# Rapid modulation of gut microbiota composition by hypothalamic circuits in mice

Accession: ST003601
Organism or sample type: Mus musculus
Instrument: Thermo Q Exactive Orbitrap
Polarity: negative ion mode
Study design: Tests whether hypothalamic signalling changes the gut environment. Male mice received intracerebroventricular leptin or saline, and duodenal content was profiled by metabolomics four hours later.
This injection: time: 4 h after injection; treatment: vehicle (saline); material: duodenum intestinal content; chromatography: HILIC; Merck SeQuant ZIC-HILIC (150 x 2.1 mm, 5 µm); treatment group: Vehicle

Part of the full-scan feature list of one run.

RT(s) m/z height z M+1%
185 343.0818 9.2e5 - -
185 274.9420 1.5e5 - -
185 502.1166 9.0e4 - -
188 153.0204 2.8e5 - -
188 303.0028 2.0e5 - -
188 624.2537 1.5e5 - -
188 115.9220 6.7e4 - -
188 126.9303 5.8e4 - -
188 228.9021 3.8e4 - -
191 316.7392 9.3e5 - -
191 318.9321 5.3e5 - -
191 318.7373 4.4e5 - -
191 182.9980 2.7e5 - -
191 229.0062 1.8e5 - -
191 191.9947 5.8e4 - -
194 91.9907 2.4e5 - -
194 136.9925 2.0e5 - -
194 111.9764 1.9e5 - -
194 100.9346 1.2e5 - -
197 513.3036 7.7e5 - -
197 224.8039 5.5e5 - -
197 128.3212 4.1e5 - -
197 512.5879 3.5e5 - -
197 409.0609 3.3e5 - -
197 79.9571 2.4e5 - -
197 79.9551 1.6e5 - -
197 166.0156 1.2e5 - -
197 167.0359 1.1e5 - -
197 327.2333 6.1e4 - -
201 286.9993 9.5e5 - -
201 494.2577 9.0e5 1 25
201 216.9816 7.8e5 - -
201 531.2985 7.6e5 - -
201 320.1172 5.9e5 - -
201 527.2665 5.5e5 - -
201 364.1798 4.4e5 - -
201 296.9814 4.2e5 - -
201 80.9655 4.0e5 - -
201 133.0155 3.8e5 - -
201 334.1333 3.5e5 - -
201 378.1592 3.4e5 - -
201 124.5755 3.4e5 - -
201 556.3343 2.7e5 - -
201 511.9568 2.6e5 - -
201 130.9312 2.6e5 - -
201 374.1645 2.6e5 - -
201 155.8753 2.3e5 - -
201 554.3156 2.3e5 - -
201 512.5725 1.9e5 - -
201 467.2130 1.7e5 - -
201 633.3653 1.6e5 - -
201 273.0077 1.6e5 - -
201 251.0592 1.3e5 - -
201 116.9084 1.1e5 - -
201 360.1491 1.0e5 - -
201 310.9316 1.0e5 - -
201 118.0172 8.5e4 - -
201 171.0786 5.6e4 - -
204 194.0465 8.7e5 - -
204 339.0547 8.1e5 - -
204 214.0186 8.0e5 - -
204 245.9843 7.8e5 - -
204 247.0029 7.6e5 - -
204 199.0731 6.1e5 - -
204 218.9973 5.7e5 - -
204 167.0394 4.1e5 - -
204 375.1664 4.0e5 - -
204 221.0130 3.7e5 - -
204 349.0027 3.2e5 - -
204 196.0081 3.1e5 - -
204 218.9656 3.0e5 - -
204 120.9977 2.8e5 - -
204 134.8960 2.8e5 - -
204 218.0132 1.9e5 - -
204 159.0311 1.7e5 - -
204 211.0253 1.7e5 - -
204 529.2836 1.6e5 - -
204 100.0049 1.1e5 - -
204 174.0239 8.6e4 - -
204 136.8929 8.2e4 - -
204 138.9718 6.2e4 - -
204 151.9999 4.3e4 - -
207 687.3557 6.3e5 1 39
207 161.0465 2.6e5 - -
207 497.2026 2.4e5 - -
207 241.0123 2.1e5 - -
207 207.0152 9.8e4 - -
207 121.0308 5.1e4 - -
207 158.0106 4.5e4 - -
207 159.0674 3.7e4 - -
210 164.9873 8.6e5 - -
210 144.0677 3.9e5 - -
210 251.0521 3.4e5 - -
210 162.8403 1.8e5 - -
210 71.0139 1.6e5 - -
210 116.0366 1.5e5 - -
210 170.0470 1.4e5 - -
210 292.0671 1.0e5 - -
210 182.0234 1.0e5 - -
210 183.0340 8.4e4 - -
210 127.0162 6.4e4 - -
210 111.0101 5.4e4 - -
210 115.0413 4.1e4 - -
210 160.8982 3.1e4 - -
214 132.8691 8.3e5 - -
214 147.0504 3.5e5 - -
214 239.0774 2.4e5 - -
214 131.0361 2.1e5 - -
214 399.1665 1.1e5 - -
214 263.0383 1.0e5 - -
214 293.1239 9.6e4 - -
214 190.0190 7.2e4 - -
214 161.0274 6.6e4 - -
214 138.0320 6.3e4 - -
214 187.0985 4.3e4 - -
214 166.0519 3.6e4 - -
214 197.8086 3.0e4 - -
217 209.0421 7.8e5 1 9
217 130.0521 2.3e5 - -
217 229.0050 2.0e5 - -
217 187.0428 1.5e5 - -
217 247.0629 1.4e5 - -
217 297.1192 1.3e5 - -
217 850.3696 1.2e5 - -
217 203.0567 1.1e5 - -
217 203.9978 1.1e5 - -
217 126.0209 8.1e4 - -
217 492.2264 7.2e4 - -
217 182.9233 6.2e4 - -
217 131.0726 6.0e4 - -
217 167.0030 5.4e4 - -
217 462.1617 5.3e4 - -
217 491.1919 4.3e4 - -
217 115.9219 4.2e4 - -
217 101.0255 4.0e4 - -
217 391.2706 4.0e4 - -
217 228.9027 3.6e4 - -
220 182.9816 3.6e5 - -
220 136.8644 2.9e5 - -
220 182.9971 2.9e5 - -
220 414.0651 2.2e5 - -
220 314.1092 1.5e5 - -
220 485.1660 1.2e5 - -
220 157.8732 9.7e4 - -
220 174.0418 6.6e4 - -
220 138.8614 5.9e4 - -
220 204.0884 5.9e4 - -
220 267.0831 5.7e4 - -
220 143.0361 5.4e4 - -
220 106.0057 4.8e4 - -
220 85.0299 4.4e4 - -
220 237.0368 4.2e4 - -
220 163.0161 4.2e4 - -
220 221.0671 4.1e4 - -
220 109.0420 3.9e4 - -
220 164.0478 3.5e4 - -
224 212.0418 9.5e5 1 6
224 232.0652 8.6e5 - -
224 131.0474 8.1e5 - -
224 194.0426 7.4e5 - -
224 134.8663 6.6e5 - -
224 146.0293 6.3e5 - -
224 280.0785 5.8e5 - -
224 245.9842 5.2e5 - -
224 265.0676 4.7e5 - -
224 169.0516 2.7e5 - -
224 214.8804 2.5e5 - -
224 187.8617 2.2e5 - -
224 88.0410 2.2e5 - -
224 217.0835 2.2e5 - -
224 268.0307 2.0e5 - -
224 365.1319 1.8e5 - -
224 236.0052 1.7e5 - -
224 61.9864 1.7e5 - -
224 124.9852 1.5e5 - -
224 63.9925 1.3e5 - -
224 302.1359 1.2e5 - -
224 189.8587 1.2e5 - -
224 494.2100 1.1e5 - -
224 177.0414 8.8e4 - -
224 202.0728 7.9e4 - -
224 62.9853 7.7e4 - -
224 159.8878 6.0e4 - -
224 166.0004 5.9e4 - -
224 153.0317 5.8e4 - -
224 150.0363 5.2e4 - -
224 69.0094 4.8e4 - -
224 205.0359 4.7e4 - -
224 226.0575 4.2e4 - -
224 188.0107 3.3e4 - -
227 367.0932 3.6e5 - -
227 304.0973 3.6e5 - -
227 107.9950 1.4e5 - -
227 663.3766 3.8e4 - -
227 204.9820 3.4e4 - -
227 110.0260 3.4e4 - -
227 281.2487 3.3e4 - -
227 165.9071 2.6e4 - -
230 68.9958 9.3e5 - -
230 142.0521 8.8e5 - -
